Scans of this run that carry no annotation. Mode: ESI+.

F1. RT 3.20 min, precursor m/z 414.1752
(129.0707 | 836)
(189.0185 | 694)
(211.0919 | 571)
(237.9496 | 796)
(260.8292 | 939)
(267.1204 | 980)
(267.1594 | 816)
(296.9238 | 633)
(313.0605 | 612)
(324.9695 | 571)
(325.1776 | 367)
(342.2387 | 653)
(345.8409 | 857)
(353.1056 | 775)
(355.1313 | 816)
(355.9718 | 918)
(357.0125 | 1000)
(385.3531 | 755)
(392.1995 | 857)
(396.2649 | 734)
(400.1164 | 980)
(403.6547 | 775)

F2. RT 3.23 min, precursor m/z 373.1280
(96.0583 | 435)
(133.0932 | 370)
(144.0753 | 481)
(151.0922 | 315)
(161.0593 | 602)
(166.0941 | 583)
(175.1528 | 306)
(211.1669 | 1000)
(212.1833 | 629)
(213.0595 | 380)
(247.1656 | 398)
(261.1475 | 417)
(267.2668 | 435)
(279.9643 | 565)
(299.1602 | 352)
(302.9961 | 352)
(310.0681 | 463)
(312.9726 | 333)
(354.1796 | 333)
(354.2058 | 500)
(370.6644 | 389)
(371.1431 | 472)

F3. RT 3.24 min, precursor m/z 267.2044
(109.1069 | 490)
(111.1155 | 458)
(131.0040 | 385)
(134.9620 | 229)
(144.9987 | 396)
(173.1048 | 417)
(193.0420 | 302)
(202.0581 | 385)
(205.0930 | 438)
(207.0582 | 302)
(213.1060 | 438)
(226.0816 | 552)
(229.2099 | 344)
(235.9923 | 396)
(237.9527 | 448)
(244.0099 | 302)
(248.9551 | 312)
(249.1498 | 396)
(249.2566 | 375)
(250.1559 | 1000)
(252.1647 | 312)
(265.1371 | 510)

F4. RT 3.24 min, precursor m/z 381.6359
(133.0846 | 629)
(144.9796 | 726)
(210.9706 | 742)
(221.1335 | 629)
(240.0507 | 516)
(249.1184 | 758)
(251.0789 | 774)
(259.0535 | 742)
(264.0237 | 452)
(295.2050 | 823)
(295.2126 | 1000)
(310.0226 | 791)
(319.2556 | 516)
(342.2424 | 807)
(351.1976 | 887)
(357.9588 | 81)
(365.2368 | 484)
(373.2125 | 532)

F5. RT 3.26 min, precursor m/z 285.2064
(99.9286 | 508)
(112.9964 | 864)
(135.0036 | 424)
(135.1146 | 610)
(145.1233 | 796)
(156.8921 | 593)
(167.1048 | 796)
(172.1165 | 85)
(173.2094 | 85)
(221.8974 | 407)
(243.2272 | 746)
(244.9993 | 525)
(248.2491 | 627)
(255.0831 | 1000)
(261.0445 | 627)
(265.2504 | 424)
(266.2560 | 508)
(268.0903 | 813)
(274.0725 | 102)
(283.1394 | 254)

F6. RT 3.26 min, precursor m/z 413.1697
(145.1017 | 567)
(153.9847 | 667)
(221.1245 | 534)
(247.0905 | 584)
(247.1186 | 534)
(281.0673 | 567)
(290.8927 | 483)
(314.9892 | 567)
(326.1614 | 667)
(352.1676 | 433)
(354.9775 | 550)
(356.1144 | 650)
(362.1061 | 767)
(370.2731 | 517)
(371.0436 | 800)
(388.2765 | 817)
(390.2826 | 734)
(394.2991 | 634)
(397.2914 | 467)
(411.1812 | 650)
(411.2902 | 617)
(411.3463 | 1000)

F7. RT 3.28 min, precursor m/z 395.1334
(85.9302 | 769)
(167.0378 | 602)
(185.0453 | 564)
(188.0986 | 680)
(199.1297 | 744)
(210.1186 | 539)
(232.1286 | 847)
(232.9482 | 564)
(258.0790 | 513)
(279.0923 | 552)
(306.9711 | 615)
(333.1447 | 552)
(335.8668 | 552)
(336.8412 | 590)
(350.0872 | 577)
(355.0602 | 513)
(356.1104 | 513)
(362.7385 | 628)
(375.2021 | 680)
(384.2325 | 693)
(385.2356 | 1000)
(393.2480 | 628)

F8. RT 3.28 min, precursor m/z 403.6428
(133.0868 | 903)
(144.0776 | 645)
(196.0670 | 645)
(212.8415 | 533)
(223.9770 | 533)
(330.0502 | 645)
(348.1826 | 484)
(362.2535 | 662)
(363.9788 | 1000)
(375.9348 | 452)
(384.7398 | 855)
(387.1243 | 419)
(392.7527 | 645)
(395.2267 | 855)
(395.7379 | 823)
(396.2170 | 548)

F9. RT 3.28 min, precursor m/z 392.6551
(149.0252 | 963)
(166.0877 | 716)
(167.0380 | 753)
(183.0639 | 432)
(205.0329 | 481)
(217.1068 | 629)
(218.0719 | 346)
(243.1526 | 654)
(254.1409 | 543)
(258.9044 | 395)
(261.1426 | 358)
(271.0566 | 556)
(280.1704 | 432)
(300.9384 | 383)
(326.0354 | 432)
(333.1664 | 519)
(347.1851 | 519)
(349.1715 | 407)
(384.2390 | 1000)
(384.7437 | 358)
(390.2863 | 432)
(391.0729 | 309)

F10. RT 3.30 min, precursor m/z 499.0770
(140.9988 | 638)
(151.0480 | 742)
(189.8837 | 793)
(216.9368 | 707)
(240.9792 | 621)
(287.0701 | 638)
(297.1053 | 345)
(302.9715 | 1000)
(312.9299 | 845)
(334.8246 | 638)
(372.3937 | 776)
(383.1490 | 742)
(393.0744 | 759)
(413.2696 | 621)
(414.2612 | 690)
(417.4344 | 690)
(432.2107 | 742)
(436.1995 | 603)
(451.9992 | 586)
(454.1890 | 500)
(459.9618 | 569)
(461.3070 | 724)

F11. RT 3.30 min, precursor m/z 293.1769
(95.0836 | 655)
(140.1118 | 776)
(142.1257 | 689)
(153.8833 | 827)
(160.1347 | 758)
(162.1797 | 276)
(177.1253 | 517)
(204.0909 | 638)
(211.0599 | 672)
(230.9965 | 620)
(233.1533 | 1000)
(234.0793 | 724)
(234.1585 | 741)
(251.0376 | 517)
(291.2285 | 741)

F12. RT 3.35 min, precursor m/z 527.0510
(109.1028 | 103)
(110.0352 | 224)
(113.8845 | 127)
(125.0617 | 227)
(126.0661 | 116)
(132.0194 | 135)
(138.0272 | 132)
(139.0401 | 113)
(142.0265 | 113)
(153.0536 | 166)
(181.0521 | 1000)
(184.0751 | 106)
(185.0809 | 245)
(186.0800 | 103)
(199.0637 | 121)
(247.0782 | 119)
(275.0916 | 116)
(281.0742 | 108)
(311.1168 | 108)
(325.0800 | 121)
(343.1036 | 522)
(355.0941 | 135)

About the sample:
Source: Homo sapiens
Mass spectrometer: maXis
Study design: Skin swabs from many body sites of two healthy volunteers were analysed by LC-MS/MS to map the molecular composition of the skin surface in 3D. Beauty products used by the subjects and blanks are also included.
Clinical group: healthy
Method: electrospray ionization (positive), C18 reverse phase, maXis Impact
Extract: ethanol-water (1:1)
Material: skin swab
Dataset: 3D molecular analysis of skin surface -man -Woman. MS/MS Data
